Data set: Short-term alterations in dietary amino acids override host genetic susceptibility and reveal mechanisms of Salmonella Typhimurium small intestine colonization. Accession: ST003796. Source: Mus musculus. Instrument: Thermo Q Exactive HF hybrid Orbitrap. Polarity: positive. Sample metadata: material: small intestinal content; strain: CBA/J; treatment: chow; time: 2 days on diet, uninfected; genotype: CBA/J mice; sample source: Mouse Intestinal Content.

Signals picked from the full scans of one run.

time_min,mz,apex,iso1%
4.76,463.258,5.1e5,-
4.76,166.086,3.6e6,-
4.77,599.394,4.7e5,36
4.77,617.405,4.1e5,-
4.77,437.203,7.4e5,24
4.78,930.541,6.0e5,53
4.78,935.497,5.6e5,-
4.78,452.155,5.3e5,-
4.78,208.116,3.6e6,-
4.78,782.911,1.2e6,-
4.78,184.072,8.1e5,-
4.78,154.061,5.9e5,-
4.78,648.367,4.6e5,-
4.79,783.413,1.2e6,-
4.79,791.424,1.0e6,95
4.79,783.914,5.7e5,10
4.80,295.165,2.4e6,-
4.80,550.324,8.8e5,29
4.82,146.060,8.8e5,-
4.82,527.049,8.3e5,-
4.82,157.076,7.8e5,-
4.82,792.427,4.7e5,-
4.82,128.131,2.4e6,-
4.82,159.092,1.4e6,12
4.82,495.281,7.3e5,24
4.83,146.060,1.1e6,-
4.83,412.206,5.2e5,23
4.83,132.081,4.3e5,14
4.83,885.457,4.1e5,-
4.83,288.192,1.4e6,16
4.84,409.187,1.2e6,-
4.84,484.313,7.0e5,27
4.84,793.902,6.2e5,96
4.84,159.092,1.4e6,-
4.84,144.081,6.2e5,-
4.84,865.451,6.0e5,77
4.84,184.108,4.3e5,-
4.85,242.186,1.2e6,14
4.85,192.093,5.9e5,-
4.85,189.069,5.8e5,-
4.85,405.177,5.5e5,27
4.85,431.192,9.8e5,-
4.85,366.166,8.4e5,21
4.85,337.139,5.6e5,-
4.85,348.155,5.1e5,21
4.85,107.049,5.1e5,-
4.86,118.065,1.2e6,-
4.86,236.122,1.2e6,7
4.86,186.087,1.1e6,-
4.86,566.158,8.8e5,-
4.86,433.134,8.6e5,19
4.86,617.272,8.4e5,39
4.86,245.161,5.5e5,-
4.86,530.297,4.8e5,-
4.86,145.134,2.2e6,-
4.86,230.114,4.3e5,-
4.86,131.049,8.2e5,15
4.86,201.087,5.0e5,-
4.87,392.181,1.2e6,23
4.87,127.125,1.2e6,-
4.87,218.158,8.4e5,10
4.87,399.260,7.0e5,-
4.87,149.060,6.2e5,12
4.87,587.158,5.7e5,-
4.87,91.055,4.5e5,-
4.87,301.151,4.2e5,-
4.88,565.155,3.0e6,-
4.88,587.137,8.6e5,37
4.88,219.088,7.1e5,16
4.88,526.287,4.7e5,31
4.88,145.134,2.2e6,-
4.88,273.144,8.1e5,-
4.89,173.130,1.4e6,12
4.89,166.083,5.7e5,-
4.90,524.254,1.5e6,29
4.90,429.271,7.3e5,26
4.90,546.236,4.8e5,30
4.92,428.204,6.7e5,-
4.92,86.097,2.0e6,-
4.93,514.324,1.3e6,23
4.93,201.098,5.3e5,-
4.94,867.424,5.0e5,-
4.94,511.284,4.9e5,28
4.94,373.244,9.5e5,-
4.94,162.076,7.1e5,-
4.94,474.292,5.8e5,24
4.95,256.177,2.9e6,12
4.96,147.121,6.9e5,-
4.97,391.159,6.3e5,-
4.98,308.197,8.5e5,19
4.98,369.177,1.2e6,18
4.99,534.296,7.6e5,25
4.99,131.118,6.3e5,-
4.99,543.218,5.4e5,27
4.99,175.144,4.6e5,-
4.99,500.271,1.3e6,-
4.99,358.197,1.2e6,19
4.99,164.128,1.1e6,7
4.99,385.244,6.9e5,21
5.00,263.139,3.5e6,14
5.00,141.066,8.4e5,8
5.01,403.219,1.3e6,21
5.01,272.124,1.1e6,-
5.01,532.294,1.0e6,-
5.01,470.297,7.0e5,28
5.01,794.483,5.3e5,-
5.01,302.150,1.5e6,17
5.02,663.388,1.5e6,38
5.02,370.113,4.1e5,-
5.03,249.127,1.3e6,-
5.03,281.149,1.2e6,16
5.03,435.296,4.7e5,28
5.04,391.218,5.1e5,-
5.04,498.291,6.6e5,27
5.04,174.113,5.1e5,10
5.04,283.090,2.0e6,-
5.05,392.202,2.1e6,19
5.05,543.191,1.2e6,23
5.05,305.145,7.1e5,13
5.05,389.178,4.5e5,-
5.05,276.171,4.8e5,-
5.06,172.108,2.8e6,-
5.06,421.134,1.8e6,19
5.06,650.385,1.1e6,-
5.06,148.060,9.1e5,-
5.06,642.348,7.4e5,37
5.06,359.229,1.4e6,17
5.06,443.116,1.2e6,19
5.06,289.092,8.3e5,14
5.07,118.086,2.4e6,-
5.07,378.187,5.9e5,-
5.08,244.093,7.9e5,-
5.08,696.271,6.1e5,33
5.08,127.039,1.2e6,-
5.08,713.455,6.2e5,-
5.09,112.050,8.5e5,-
5.09,433.134,2.7e6,21
5.10,447.092,1.3e6,25
5.12,229.155,3.6e6,-
5.13,587.138,7.4e5,-
5.13,255.159,6.0e5,15
5.15,118.086,2.4e6,-
5.16,74.096,3.2e6,-
5.16,305.077,3.1e6,-
5.16,266.096,4.4e5,18
5.17,145.108,2.7e6,6
5.17,531.310,9.4e5,-
5.17,513.299,8.2e5,33
5.17,399.260,7.2e5,24
5.17,344.145,7.2e5,16
5.17,384.176,7.0e5,19
5.17,412.165,7.0e5,-
5.17,273.144,6.8e5,-
5.17,259.129,1.7e6,11
5.17,544.312,1.2e6,-
5.18,201.098,8.7e5,8
5.18,230.186,5.6e5,-
5.18,116.071,6.4e5,-
5.18,581.275,1.1e6,27
5.18,603.314,4.1e5,34
5.19,227.103,1.4e6,-
5.19,313.121,5.8e5,15
5.20,100.076,9.9e5,-
5.20,464.250,7.6e5,23
5.21,204.033,1.9e6,-
5.21,760.424,6.5e5,-
5.21,402.161,1.9e6,17
5.21,584.255,1.6e6,30
5.21,289.139,6.3e5,-
5.21,730.434,5.7e5,45
5.21,104.834,5.3e5,-
5.21,639.323,5.1e5,-
5.21,643.895,5.0e5,71
5.22,288.192,1.3e6,13
5.22,965.508,9.1e5,57
5.22,357.177,4.2e5,-
5.22,635.382,2.5e6,71
5.22,646.372,4.4e5,65
5.22,318.202,5.9e5,16
5.22,330.202,4.2e5,-
5.23,345.213,1.5e6,15
5.23,276.134,1.1e6,15
5.24,407.116,7.1e5,-
5.25,325.139,1.9e6,17
5.25,294.181,6.1e5,18
5.25,308.197,5.4e5,18
5.26,133.105,1.8e6,-
5.26,280.166,5.9e5,-
5.26,516.229,1.3e6,20
5.26,183.080,4.2e5,-
5.28,246.108,1.1e6,-
5.28,304.139,8.1e5,15
5.28,150.113,4.4e5,-
5.29,186.087,5.8e5,-
5.29,517.277,1.4e6,28
5.29,435.147,1.3e6,17
5.29,609.251,9.0e5,32
5.29,841.481,8.7e5,48
5.29,544.260,7.4e5,24
5.29,358.197,1.0e6,18
5.29,435.296,7.4e5,-
5.30,237.123,1.0e6,14
5.30,416.229,4.2e5,22
5.31,131.118,2.1e6,-
5.31,359.229,1.8e6,18
5.31,711.290,7.1e5,32
5.31,319.150,4.3e5,-
5.31,114.091,7.4e5,7
5.32,210.037,1.0e6,9
5.32,131.118,2.3e6,-
5.32,212.103,7.3e5,-
5.32,502.323,4.5e5,27
5.33,513.299,3.3e6,27
5.33,176.128,9.3e5,-
5.33,284.099,9.0e5,9
5.33,295.165,6.5e5,-
5.33,403.255,1.5e6,21
5.33,556.277,6.1e5,36
5.33,300.192,4.2e5,-
5.33,587.137,4.2e5,-
5.34,158.118,1.2e6,9
5.34,227.139,1.1e6,12
5.34,378.187,9.5e5,16
5.34,152.057,5.1e5,-
5.35,394.218,5.3e5,-
5.36,247.092,9.7e5,10
5.36,416.250,8.8e5,20
5.36,959.521,7.5e5,50
5.36,218.092,5.3e5,-
5.36,263.124,4.6e5,16
5.36,276.144,4.1e5,-
5.36,74.096,3.1e6,-
5.36,202.119,1.3e6,-
5.36,269.074,1.0e6,10
5.36,404.153,8.7e5,17
5.36,285.106,4.6e5,13
5.37,382.171,6.5e5,19
5.37,213.077,5.1e5,10
5.38,288.192,2.4e6,15
5.38,228.171,1.6e6,13
5.38,599.316,1.8e6,33
5.39,234.087,7.3e5,11
5.39,310.174,5.3e5,13
5.39,285.048,5.5e5,12
5.39,84.912,4.8e5,-
5.39,420.126,4.3e5,14
5.40,326.148,1.4e6,15
5.40,241.095,4.8e5,-
5.40,338.148,4.5e5,-
5.40,254.161,1.9e6,10
5.40,199.119,9.7e5,9
5.43,74.096,3.0e6,-
5.43,203.139,1.9e6,-
5.43,248.149,4.7e5,14
5.43,311.160,1.5e6,15
5.44,174.135,6.4e5,7
5.45,122.924,2.2e6,-
5.46,237.123,4.9e5,12
5.46,307.165,9.2e5,18
5.47,281.150,1.3e6,15
5.47,242.161,5.8e5,-
5.49,156.042,2.5e6,-
5.49,290.847,2.0e6,4
5.49,124.923,6.5e5,-
5.50,206.886,1.2e6,-
5.50,458.770,6.1e5,6
5.50,542.731,6.6e5,-
5.51,943.526,5.5e5,51
5.52,74.096,3.1e6,-
5.52,158.040,1.4e6,-
5.52,668.434,5.7e5,32
5.53,197.140,6.8e5,-
5.54,119.083,5.9e5,-
5.54,215.093,6.3e5,12
5.55,157.046,1.6e6,-
5.55,117.761,5.4e5,-
5.56,144.102,3.5e6,7
5.56,513.299,1.0e6,28
5.57,343.234,4.4e5,-
5.57,760.268,6.4e5,35
5.57,219.098,5.6e5,12
5.57,684.356,3.2e6,30
5.57,133.032,3.0e6,6
5.57,273.121,2.5e6,12
5.57,235.165,1.4e6,12
5.57,433.265,6.9e5,23
5.58,74.096,2.9e6,-
5.58,158.040,1.4e6,-
5.58,182.092,6.9e5,8
5.58,117.762,6.8e5,31
5.58,118.412,6.6e5,-
5.58,201.087,4.1e5,-
5.58,104.053,6.9e5,-
5.59,257.147,5.3e5,-
5.60,203.139,1.9e6,-
5.60,140.068,1.1e6,7
5.60,74.096,3.2e6,-
5.61,722.312,2.6e6,30
5.61,257.053,1.3e6,9
5.61,324.132,6.2e5,-
5.61,423.090,5.1e5,17
5.61,227.139,5.0e5,14
5.61,209.128,4.1e5,-
5.61,307.092,4.1e5,16
5.61,312.132,9.1e5,13
5.61,106.086,7.8e5,-
5.61,271.105,6.5e5,13
5.62,263.117,5.6e5,-
5.62,203.139,2.2e6,9
5.62,162.112,1.8e6,-
5.63,267.134,6.3e5,14
5.63,706.338,1.0e6,40
5.64,233.150,2.6e6,11
5.64,106.086,9.1e5,7
5.64,274.176,6.1e5,-
5.64,273.119,1.1e6,-
5.64,262.119,6.2e5,15
5.65,204.123,3.5e6,10
5.65,212.103,4.9e5,-
5.65,486.292,7.6e5,27
5.65,332.218,5.2e5,19
5.66,929.545,4.5e5,52
5.67,745.409,4.1e5,37
5.67,668.434,9.5e5,-
5.68,304.187,1.5e6,15
5.68,223.108,1.3e6,-
5.68,283.140,8.1e5,15
5.69,291.163,1.1e6,37
5.69,346.197,8.8e5,17
5.69,184.064,7.3e5,-
5.69,345.213,7.2e5,19
5.69,116.071,6.6e5,-
5.69,288.155,4.1e5,-
5.69,286.140,3.2e6,13
5.69,558.186,1.7e6,28
5.69,286.176,7.6e5,-
5.69,281.149,5.6e5,-
5.69,102.091,5.1e5,-
5.70,162.076,3.4e6,8
5.70,297.144,1.0e6,21
5.70,208.064,9.0e5,-
5.70,360.213,6.4e5,-
5.70,168.066,1.3e6,10
5.70,260.160,4.8e5,-
5.71,318.202,5.9e5,-
5.71,544.311,1.8e6,32
5.71,264.108,1.6e6,-
5.71,440.112,5.9e5,28
5.71,329.145,5.0e5,-
5.71,378.169,4.9e5,-
5.71,535.089,4.9e5,22
5.71,179.074,4.1e5,-
5.71,261.144,2.7e6,-
5.71,208.064,1.7e6,-
5.71,514.160,1.3e6,27
5.71,104.071,1.2e6,-
5.71,186.113,5.7e5,-
5.71,316.187,5.0e5,-
5.71,505.193,4.3e5,28
5.71,262.128,4.1e5,-
5.72,285.156,1.2e6,16
5.72,630.308,9.1e5,43
5.72,344.145,8.3e5,23
5.72,130.050,6.9e5,-
5.72,249.108,6.8e5,-
5.72,330.129,4.9e5,-
5.72,480.278,4.7e5,-
5.72,401.239,4.1e5,-
5.72,533.325,1.5e6,29
5.72,272.143,8.7e5,-
5.72,205.082,6.8e5,-
5.72,400.181,6.8e5,-
5.72,413.141,5.4e5,-
5.72,401.167,4.8e5,-
5.72,348.140,4.4e5,-
5.72,310.161,4.4e5,-
5.72,320.145,4.4e5,-
5.72,277.103,4.2e5,-
5.72,350.101,4.1e5,-
5.72,84.045,4.1e5,-
5.73,186.087,2.9e6,10
5.73,227.103,1.4e6,12
5.73,231.098,1.2e6,10
5.73,170.603,1.1e6,-
5.73,171.738,9.5e5,-
5.73,111.148,7.7e5,-
5.73,213.087,7.1e5,-
5.73,148.097,6.2e5,-
5.73,276.119,6.1e5,-
5.73,144.066,5.2e5,-
5.73,155.093,4.6e5,-
5.73,356.155,2.7e6,-
5.73,498.288,1.1e6,-
5.73,272.160,7.1e5,-
5.74,268.093,2.4e6,14
5.74,384.115,1.9e6,-
5.74,190.107,1.8e6,-
5.74,615.289,1.5e6,-
5.74,243.134,1.2e6,15
5.74,337.106,9.9e5,-
